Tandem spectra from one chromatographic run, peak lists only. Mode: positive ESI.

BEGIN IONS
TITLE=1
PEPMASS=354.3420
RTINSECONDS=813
73.048 367
88.074 518
102.087 253
102.095 291
116.116 999
133.067 329
156.140 518
158.151 316
165.036 291
171.116 417
192.107 506
199.191 240
252.088 316
297.212 367
END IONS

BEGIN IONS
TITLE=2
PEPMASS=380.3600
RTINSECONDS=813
129.077 26
133.082 25
158.837 27
176.111 22
245.206 22
298.313 999
299.312 247
306.135 26
340.366 35
END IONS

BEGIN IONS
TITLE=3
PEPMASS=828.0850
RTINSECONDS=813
117.090 250
117.099 726
186.124 250
233.178 443
273.190 999
276.168 238
291.214 307
291.225 390
350.263 284
407.305 272
478.324 500
494.314 397
561.348 238
653.481 284
END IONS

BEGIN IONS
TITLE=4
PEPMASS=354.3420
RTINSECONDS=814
73.044 527
73.048 408
88.074 408
94.044 571
102.090 734
137.054 387
142.122 408
150.093 999
157.093 469
174.127 408
207.960 469
217.070 612
235.147 449
336.242 836
END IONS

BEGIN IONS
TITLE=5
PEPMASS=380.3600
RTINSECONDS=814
149.098 37
161.130 25
172.176 31
182.187 25
187.156 29
188.126 34
195.126 50
269.169 26
298.308 999
298.319 562
299.311 265
332.250 27
340.364 80
362.284 31
END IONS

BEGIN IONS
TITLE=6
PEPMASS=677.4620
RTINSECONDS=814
117.087 67
142.072 67
221.149 158
268.086 84
340.376 81
367.198 77
447.287 109
479.253 141
637.564 63
659.526 84
661.459 63
677.464 999
END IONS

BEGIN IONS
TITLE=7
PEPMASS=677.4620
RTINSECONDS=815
124.110 264
280.193 264
283.254 264
301.102 353
331.250 999
430.316 264
522.315 309
557.406 426
561.538 294
575.624 294
585.445 309
591.648 309
617.313 279
647.440 309
END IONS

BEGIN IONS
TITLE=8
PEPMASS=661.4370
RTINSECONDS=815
149.132 487
150.017 487
168.143 560
215.090 755
249.200 609
255.157 585
300.061 707
463.338 438
495.272 999
543.358 585
551.343 463
652.392 707
END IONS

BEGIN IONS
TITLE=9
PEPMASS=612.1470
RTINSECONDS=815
137.104 94
207.032 104
223.054 70
223.069 186
281.052 999
282.056 129
297.075 135
297.086 135
355.063 130
355.078 283
356.071 127
372.125 63
554.402 65
563.394 77
END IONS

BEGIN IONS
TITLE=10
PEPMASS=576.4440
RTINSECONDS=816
71.089 176
97.106 95
105.002 999
123.019 80
193.124 75
273.192 92
291.202 216
305.256 114
320.250 123
328.270 134
345.212 233
363.218 90
531.386 81
531.411 86
END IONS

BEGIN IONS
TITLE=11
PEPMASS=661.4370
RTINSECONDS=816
99.119 392
111.119 999
117.092 392
229.210 372
262.236 353
266.172 529
323.213 451
341.157 353
348.156 353
395.335 392
482.436 647
493.261 353
525.889 451
537.958 607
END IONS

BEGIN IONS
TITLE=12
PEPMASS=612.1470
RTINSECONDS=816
207.033 106
223.065 209
281.053 999
282.058 163
297.078 224
297.096 76
298.080 72
355.067 504
355.080 588
356.067 122
356.082 36
357.072 54
371.105 134
372.112 50
END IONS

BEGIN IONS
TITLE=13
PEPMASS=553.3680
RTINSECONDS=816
313.181 999
314.185 120
END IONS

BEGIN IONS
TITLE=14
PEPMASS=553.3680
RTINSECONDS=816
177.110 29
204.913 25
263.206 70
264.201 20
313.182 999
314.179 62
314.189 111
391.221 29
END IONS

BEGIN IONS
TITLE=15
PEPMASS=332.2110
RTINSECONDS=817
136.025 609
150.043 463
189.172 536
201.039 439
219.114 999
240.265 463
240.277 585
326.069 560
END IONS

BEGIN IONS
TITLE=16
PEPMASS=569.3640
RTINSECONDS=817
89.066 331
89.078 221
133.086 221
133.093 999
149.073 420
155.113 309
177.125 276
280.204 265
371.219 232
371.231 868
413.426 221
523.248 342
529.280 420
537.257 331
END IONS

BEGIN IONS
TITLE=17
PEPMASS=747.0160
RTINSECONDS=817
101.064 428
175.129 469
193.132 489
255.211 408
292.216 428
367.328 510
383.302 999
467.383 632
561.352 510
563.381 408
736.491 612
737.517 489
END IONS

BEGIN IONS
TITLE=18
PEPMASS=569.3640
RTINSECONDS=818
89.056 293
89.063 999
177.114 293
239.138 265
327.202 279
336.322 251
352.219 279
363.214 335
375.205 404
463.316 836
469.259 432
487.942 265
529.281 572
551.395 279
END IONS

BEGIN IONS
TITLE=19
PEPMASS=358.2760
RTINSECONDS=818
116.054 246
187.006 246
205.183 382
215.038 286
218.124 273
271.151 246
275.161 409
286.208 286
302.182 246
341.020 327
342.223 246
343.227 423
358.271 999
END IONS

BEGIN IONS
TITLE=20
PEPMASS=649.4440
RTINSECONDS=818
157.118 556
203.160 204
272.184 284
273.195 261
334.196 204
360.275 204
405.320 352
494.397 318
569.390 204
578.416 250
631.453 238
649.436 999
END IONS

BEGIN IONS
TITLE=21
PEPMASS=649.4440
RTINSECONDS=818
211.089 312
228.211 417
285.130 229
305.179 208
370.316 229
400.299 219
415.385 354
439.360 312
439.374 219
581.189 219
586.524 240
609.413 354
621.435 302
649.447 999
END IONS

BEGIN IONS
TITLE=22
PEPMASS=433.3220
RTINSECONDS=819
95.087 849
137.130 628
149.032 999
159.115 701
163.057 653
163.144 517
163.151 683
165.082 535
191.086 720
192.099 572
195.124 646
205.109 461
217.202 867
259.244 535
END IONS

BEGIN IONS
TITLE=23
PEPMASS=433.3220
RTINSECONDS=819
105.074 410
111.119 446
133.104 838
163.162 410
164.158 999
177.075 428
205.105 553
219.118 392
219.128 464
221.221 838
313.294 803
326.955 606
363.287 749
402.055 517
END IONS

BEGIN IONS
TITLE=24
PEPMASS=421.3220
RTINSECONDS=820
67.055 320
95.086 506
107.086 666
123.116 386
135.113 320
146.109 439
147.116 293
165.161 330
233.200 999
333.256 306
347.327 333
371.376 653
377.256 346
421.317 892
END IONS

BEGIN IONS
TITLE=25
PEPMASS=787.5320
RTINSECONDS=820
137.136 33
215.171 62
297.209 27
369.153 20
394.274 20
432.685 23
456.128 22
508.134 25
611.515 27
654.434 27
705.966 22
760.425 23
770.587 26
787.542 999
END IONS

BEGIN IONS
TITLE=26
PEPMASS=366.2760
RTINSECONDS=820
80.976 849
85.068 600
159.122 600
171.089 525
175.131 450
187.151 500
211.111 475
247.140 450
251.121 825
325.010 849
325.995 974
326.970 949
328.301 500
349.208 999
END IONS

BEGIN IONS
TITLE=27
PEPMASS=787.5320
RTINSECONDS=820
117.093 18
175.132 32
447.247 25
466.005 29
507.543 25
513.459 14
524.435 23
557.755 15
645.358 21
664.617 29
665.561 27
759.096 18
773.535 18
787.536 999
END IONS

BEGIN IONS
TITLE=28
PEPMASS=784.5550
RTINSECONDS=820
115.083 456
117.085 378
117.094 999
157.108 426
186.117 516
186.133 823
215.143 365
233.177 531
244.165 464
273.187 314
274.192 419
444.345 344
510.031 329
679.480 382
END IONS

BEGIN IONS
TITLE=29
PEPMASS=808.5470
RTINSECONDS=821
159.099 33
215.150 35
279.161 37
308.018 44
505.103 33
509.449 44
641.285 85
663.508 52
664.321 54
727.929 35
732.524 44
766.538 37
773.626 37
808.548 999
END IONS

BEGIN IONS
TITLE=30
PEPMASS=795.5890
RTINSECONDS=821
117.096 446
171.101 375
175.140 999
176.140 321
234.180 410
249.221 803
253.206 446
349.276 500
359.072 713
582.430 321
593.511 606
732.067 500
751.380 428
END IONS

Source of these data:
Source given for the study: cover crops
Preparation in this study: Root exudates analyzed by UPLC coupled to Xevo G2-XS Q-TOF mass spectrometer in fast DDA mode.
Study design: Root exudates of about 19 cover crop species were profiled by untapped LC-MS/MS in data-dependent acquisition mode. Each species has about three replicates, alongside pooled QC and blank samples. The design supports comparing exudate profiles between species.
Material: root exudate
Dataset: CoverCrop RootExudates LCMS/MS DDA
